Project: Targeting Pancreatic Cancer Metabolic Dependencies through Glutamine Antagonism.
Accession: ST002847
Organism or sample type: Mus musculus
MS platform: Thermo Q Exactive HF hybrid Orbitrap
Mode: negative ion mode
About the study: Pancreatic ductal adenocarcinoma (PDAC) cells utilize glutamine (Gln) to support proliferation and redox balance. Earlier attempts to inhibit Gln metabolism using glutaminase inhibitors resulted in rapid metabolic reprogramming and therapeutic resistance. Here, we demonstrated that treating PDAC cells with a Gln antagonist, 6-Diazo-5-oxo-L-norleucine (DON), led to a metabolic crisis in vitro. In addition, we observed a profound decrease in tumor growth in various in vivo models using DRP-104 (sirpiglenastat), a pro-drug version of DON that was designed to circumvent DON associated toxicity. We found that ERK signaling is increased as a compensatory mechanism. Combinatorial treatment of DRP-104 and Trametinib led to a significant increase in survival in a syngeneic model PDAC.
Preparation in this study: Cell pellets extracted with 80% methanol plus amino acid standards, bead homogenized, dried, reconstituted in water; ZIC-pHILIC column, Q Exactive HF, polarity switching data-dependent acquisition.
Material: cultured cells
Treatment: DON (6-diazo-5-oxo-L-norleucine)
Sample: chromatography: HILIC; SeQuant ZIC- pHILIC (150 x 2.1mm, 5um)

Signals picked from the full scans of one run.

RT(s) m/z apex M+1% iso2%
550 78.0743 3.3e4 - -
550 565.1736 2.8e4 - -
550 344.0580 2.8e4 - -
552 128.0357 9.2e4 - -
552 94.9630 9.1e4 - -
552 166.0928 6.4e4 - -
552 179.0341 6.3e4 - -
552 493.1703 4.0e4 - -
552 121.9926 3.5e4 - -
553 225.9077 6.0e4 - -
554 121.9707 3.7e4 - -
554 78.0870 3.7e4 - -
554 174.9536 3.2e4 - -
554 487.9715 2.8e4 - -
555 94.9963 1.1e5 - -
555 227.0914 3.0e4 - -
557 265.1470 6.5e4 - -
557 111.0074 5.5e4 - -
557 288.0206 4.9e4 - -
557 78.0645 3.8e4 - -
557 122.0151 3.3e4 - -
558 114.0776 1.5e5 11 -
558 168.0493 7.3e4 - -
558 121.9936 5.0e4 - -
558 121.9716 3.8e4 - -
558 122.0166 3.3e4 - -
558 78.0883 3.1e4 - -
558 173.0448 2.9e4 - -
559 169.0974 1.3e5 8 -
560 78.0873 3.2e4 - -
560 78.0761 3.0e4 - -
562 237.1235 1.5e5 11 -
562 145.0607 5.9e4 - -
563 121.9906 4.5e4 - -
563 78.0627 3.4e4 - -
563 78.0740 3.1e4 - -
564 94.9960 9.8e4 - -
564 114.0336 6.3e4 - -
564 174.9539 3.8e4 - -
564 78.0632 3.0e4 - -
566 242.0791 6.9e4 - -
566 165.9783 4.1e4 - -
567 151.0603 5.4e4 - -
567 327.0589 3.8e4 - -
567 78.0631 3.0e4 - -
567 157.1223 2.8e4 - -
568 121.9684 3.7e4 - -
568 122.0132 3.4e4 - -
568 78.0853 3.1e4 - -
568 78.0743 3.1e4 - -
570 180.1104 1.1e5 - -
570 180.0232 1.0e5 12 -
570 114.0774 5.6e4 - -
570 367.1167 5.5e4 - -
570 392.1664 4.5e4 19 -
571 175.0715 1.2e5 7 -
571 212.0225 8.9e4 - -
571 105.0180 7.3e4 - -
571 157.0501 3.2e4 - -
571 405.1031 2.7e4 - -
572 401.1804 1.3e5 10 79
572 121.9948 4.3e4 - -
572 93.0332 4.1e4 - -
572 242.0402 4.0e4 - -
572 119.0489 3.9e4 - -
572 259.0040 3.9e4 - -
572 121.9720 3.6e4 - -
572 415.1305 3.1e4 - -
572 78.0650 3.1e4 - -
572 78.0877 2.9e4 - -
574 163.0395 5.0e4 - -
575 189.0898 2.0e5 - -
575 259.1291 1.6e5 - -
575 94.9966 8.8e4 - -
575 228.0980 7.9e4 - -
575 89.0415 5.8e4 - -
575 121.9931 4.3e4 - -
575 163.0390 4.0e4 - -
575 198.9796 3.3e4 - -
575 409.1224 3.1e4 - -
575 78.0750 2.8e4 - -
576 212.0749 1.4e5 - -
576 422.1768 7.5e4 17 -
576 122.0154 3.6e4 - -
576 78.0868 3.3e4 - -
577 216.0980 6.0e4 - -
577 121.9914 4.6e4 - -
577 121.9697 3.0e4 - -
579 121.9905 3.8e4 - -
579 190.0720 3.6e4 - -
579 131.0450 3.3e4 - -
579 78.0854 3.3e4 - -
579 165.9783 3.2e4 - -
579 355.0342 2.9e4 - -
580 246.1087 6.4e4 11 -
580 283.0675 3.7e4 - -
580 122.0133 2.9e4 - -
582 134.8641 8.0e4 - -
584 167.0567 7.7e4 10 -
584 195.9991 6.1e4 - -
585 94.9959 1.1e5 - -
585 89.0414 5.3e4 - -
587 128.0361 4.9e4 - -
587 194.9394 2.8e4 - -
589 127.9825 1.1e5 - -
589 94.9625 1.1e5 - -
589 166.0141 7.5e4 - -
589 135.0000 4.4e4 - -
589 121.9917 3.7e4 - -
589 162.0398 3.7e4 - -
589 172.9154 3.2e4 - -
591 241.0933 5.2e4 - -
591 172.9977 3.3e4 - -
591 155.9458 3.2e4 - -
591 76.9810 3.1e4 - -
591 78.0858 2.8e4 - -
592 290.0872 1.2e5 12 -
592 128.0349 1.1e5 - -
594 94.9964 1.1e5 - -
594 111.0187 8.0e4 - -
594 287.0512 7.0e4 9 -
594 171.0766 7.0e4 - -
594 202.0711 5.9e4 - -
594 78.9579 3.5e4 - -
594 111.0077 3.3e4 - -
594 78.9657 3.0e4 - -
595 173.9566 9.6e4 10 -
595 137.1036 3.7e4 - -
595 246.1166 3.7e4 - -
595 162.9587 3.2e4 - -
595 403.5542 3.2e4 - -
595 122.0137 3.0e4 - -
595 172.9989 2.9e4 - -
596 94.9958 1.0e5 - -
596 135.0568 8.3e4 - -
596 239.0028 5.6e4 - -
596 113.0235 3.2e4 - -
597 206.0459 5.5e4 - -
597 78.0855 3.2e4 - -
599 383.1130 1.5e5 11 -
599 168.0492 7.0e4 - -
599 75.0076 6.5e4 - -
599 323.0781 2.8e4 - -
600 128.0356 1.0e5 - -
600 166.0926 6.0e4 - -
600 283.0290 5.2e4 - -
600 361.0058 4.2e4 - -
600 91.0366 3.7e4 - -
601 196.8660 1.2e5 - -
601 155.9463 2.8e4 - -
603 96.9761 1.1e5 - -
603 71.0127 1.0e5 - -
603 129.0122 9.6e4 - -
603 135.0564 5.4e4 - -
603 367.1041 5.3e4 16 -
603 89.0415 4.9e4 - -
603 121.9921 3.9e4 - -
603 113.0231 3.5e4 - -
603 91.0048 3.2e4 - -
604 179.0556 4.4e4 - -
604 82.9529 3.8e4 - -
605 203.8335 9.1e4 - -
606 167.0200 1.3e5 - -
606 344.1009 1.0e5 9 -
606 205.8315 1.0e5 - -
606 77.9684 3.9e4 - -
606 152.9949 3.8e4 - -
606 207.8292 3.4e4 - -
606 78.0858 3.2e4 - -
606 187.0601 3.0e4 - -
606 78.0639 2.9e4 - -
606 164.0752 2.8e4 - -
608 121.0282 1.1e5 - -
608 244.9728 9.1e4 - -
608 168.0495 5.3e4 - -
608 201.0758 2.8e4 - -
609 94.9626 1.1e5 - -
609 127.9829 1.1e5 - -
609 338.0030 1.1e5 - -
609 166.0151 6.0e4 - -
609 121.9918 3.9e4 - -
609 91.0052 3.6e4 - -
609 172.9163 3.3e4 - -
609 76.9566 3.0e4 - -
611 245.1136 1.1e5 - -
611 91.0370 2.9e4 - -
611 78.0633 2.8e4 - -
612 169.0974 7.4e4 - -
612 191.0552 5.6e4 - -
612 195.9993 5.4e4 - -
612 346.0545 4.8e4 - -
612 201.0873 3.6e4 - -
613 95.9789 2.0e5 - -
613 85.0282 9.0e4 - -
613 232.0930 5.1e4 - -
613 174.9538 4.8e4 - -
613 157.1226 3.0e4 - -
615 145.0607 1.3e5 - -
615 170.0199 9.7e4 - -
615 408.1608 3.9e4 - -
615 346.1164 3.9e4 - -
615 121.9908 3.3e4 - -
615 121.9683 3.1e4 - -
615 122.0133 3.0e4 - -
615 78.0742 2.9e4 - -
616 166.9744 8.8e4 - -
616 166.0918 5.7e4 - -
616 194.9390 3.9e4 - -
616 369.1198 3.2e4 - -
616 172.9977 2.9e4 - -
616 76.9810 2.8e4 - -
617 166.9739 8.1e4 - -
617 127.9823 7.9e4 - -
617 199.0006 7.8e4 - -
617 212.8338 7.6e4 - -
618 181.0260 1.1e5 - -
618 223.7973 8.0e4 - -
618 214.8318 7.6e4 - -
618 89.0415 6.1e4 - -
618 166.0139 5.7e4 - -
620 221.7995 6.3e4 - -
620 225.7952 4.8e4 - -
620 217.0291 3.3e4 - -
620 223.0268 2.8e4 - -
621 243.0450 5.2e4 - -
621 91.0365 3.7e4 - -
621 163.0601 3.4e4 - -
623 129.0179 1.5e5 - -
623 127.8961 1.1e5 - -
623 121.9903 4.9e4 - -
623 134.8925 4.8e4 - -
623 78.0628 3.6e4 - -
623 78.0739 3.4e4 - -
623 93.0176 3.1e4 - -
624 370.1389 2.1e5 - -
624 160.8408 5.1e4 - -
626 181.0271 1.1e5 - -
626 126.9036 1.1e5 - -
626 94.9629 8.1e4 - -
626 239.0296 6.0e4 - -
626 399.1301 4.9e4 - -
626 78.0629 4.4e4 - -
626 78.0744 4.1e4 - -
626 224.0117 3.9e4 - -
626 91.0053 3.4e4 - -
626 348.0858 3.0e4 - -
626 122.0845 2.9e4 - -
627 216.9902 2.0e5 6 34
627 169.8330 1.5e5 - -
627 115.0024 1.1e5 - -
627 191.0189 5.0e4 - -
627 166.0929 3.2e4 - -
628 181.1154 1.2e5 - -
628 171.8305 6.5e4 - -
628 192.0327 4.3e4 - -
630 167.8358 1.3e5 - -
630 87.0074 1.1e5 - -
630 132.8941 6.0e4 - -
630 121.9913 5.9e4 - -
630 121.9677 5.8e4 - -
630 260.9967 5.6e4 - -
630 121.9894 5.6e4 - -
630 262.9951 5.4e4 - -
630 122.0125 5.0e4 - -
630 167.0570 4.7e4 - -
630 285.1326 4.6e4 - -
630 215.0551 3.5e4 - -
630 189.0757 2.7e4 - -
631 363.0218 2.1e5 9 -
631 134.8932 2.0e5 - -
631 217.1069 2.0e5 8 51
631 119.0337 1.7e5 - -
631 267.0343 1.3e5 - -
631 207.0673 1.2e5 - -
631 162.8378 8.2e4 - -
631 202.0826 6.6e4 - -
631 326.0639 6.2e4 - -
631 170.8324 4.3e4 - -
631 78.0854 4.3e4 - -
631 362.0251 4.2e4 - -
631 358.1248 4.0e4 - -
631 286.0440 3.8e4 - -
631 249.0235 3.3e4 - -
631 231.0976 3.2e4 - -
631 304.0149 2.9e4 - -
632 259.1040 6.7e4 - -
632 132.9449 6.1e4 - -
632 134.8362 6.0e4 - -
632 418.1106 5.3e4 - -
632 78.0639 5.1e4 - -
632 188.0667 4.7e4 - -
632 212.9275 4.6e4 - -
632 121.9712 4.4e4 - -
632 206.0710 3.4e4 - -
632 312.0431 3.0e4 - -
632 266.0377 2.8e4 - -
634 287.9106 1.3e5 - -
634 313.0394 1.1e5 - -
634 331.0709 1.0e5 - -
634 211.9303 8.3e4 - -
634 378.0963 8.2e4 - -
634 208.8782 7.2e4 - -
634 96.9855 6.2e4 - -
634 78.0870 6.1e4 - -
634 406.9009 5.8e4 - -
634 412.0711 4.2e4 - -
634 228.0981 4.0e4 - -
634 277.9304 3.6e4 - -
634 371.0073 3.6e4 - -
634 268.8002 3.3e4 - -
635 169.0973 1.7e5 - -
635 245.1133 1.3e5 13 -
635 174.9461 1.2e5 - -
635 329.9216 1.1e5 - -
635 259.9199 9.3e4 - -
635 131.0448 6.4e4 - -
635 260.9173 6.2e4 - -
635 122.0147 6.0e4 - -
635 335.9011 5.7e4 - -
635 78.0857 5.4e4 - -
635 308.0014 5.1e4 - -
635 92.9109 5.0e4 - -
635 94.9072 3.9e4 - -
635 244.9747 3.0e4 - -
635 140.8712 2.9e4 - -
635 380.9039 2.8e4 - -
637 96.9208 2.1e5 - -
637 257.9239 1.8e5 - -
637 311.9109 1.7e5 - -
637 239.0763 1.0e5 - -
637 175.0714 1.0e5 - -
637 138.8741 9.3e4 - -
637 136.8761 9.0e4 - -
637 132.8949 4.7e4 - -
637 135.9701 4.6e4 - -
637 396.8641 4.6e4 - -
637 343.0495 4.4e4 - -
637 315.9041 4.2e4 - -
637 149.0447 3.4e4 - -
637 146.0448 3.3e4 - -
637 220.0817 3.1e4 - -
637 344.1088 2.9e4 - -
637 246.1278 2.8e4 - -
638 277.0501 2.1e5 - -
638 252.9406 7.2e4 - -
638 234.9298 5.7e4 - -
638 275.9343 5.2e4 - -
638 134.8354 5.1e4 - -
638 132.8385 5.0e4 - -
638 254.9376 3.5e4 - -
638 232.9877 3.0e4 - -
638 236.9271 2.9e4 - -
640 233.9233 2.0e5 - -
640 310.9010 9.9e4 20 -
640 346.8899 5.6e4 - -
640 92.9105 5.3e4 - -
640 199.9530 3.8e4 - -
640 200.9503 2.9e4 - -
641 292.8905 1.8e5 - -
641 364.8879 1.3e5 19 41
641 197.9570 8.8e4 - -
641 370.8675 7.3e4 34 -
641 346.8770 3.6e4 - -
642 154.9463 1.2e5 - -
642 78.0848 5.5e4 - -
642 122.0092 4.9e4 - -
642 189.0869 3.3e4 - -
642 167.8361 3.2e4 - -
642 149.0448 3.1e4 - -
644 197.8071 1.7e5 - -
644 195.8101 1.2e5 - -
644 361.0061 1.1e5 - -
644 234.9204 1.1e5 - -
644 199.8039 7.7e4 - -
644 318.0087 6.1e4 - -
644 78.0743 5.8e4 - -
644 164.8357 4.5e4 - -
644 293.8899 3.2e4 - -
644 290.9051 3.2e4 - -
645 96.9513 1.1e5 - -
645 350.0296 4.6e4 - -
645 270.8975 4.3e4 - -
645 189.0876 3.3e4 - -
645 213.0162 2.7e4 - -
646 242.0098 1.9e5 - -
646 291.9808 1.2e5 - -
646 78.0625 7.5e4 - -
646 248.0702 5.1e4 - -
646 289.9076 5.1e4 - -
646 78.0854 5.0e4 - -
646 142.9722 2.7e4 - -
648 70.9449 1.4e5 - -
648 336.0207 8.3e4 - -
648 78.0857 7.5e4 - -
648 208.9879 5.9e4 - -
648 152.9944 5.0e4 - -
648 282.0324 4.4e4 - -
648 121.9859 3.9e4 - -
648 360.0095 3.1e4 - -
648 780.5652 2.9e4 66 -
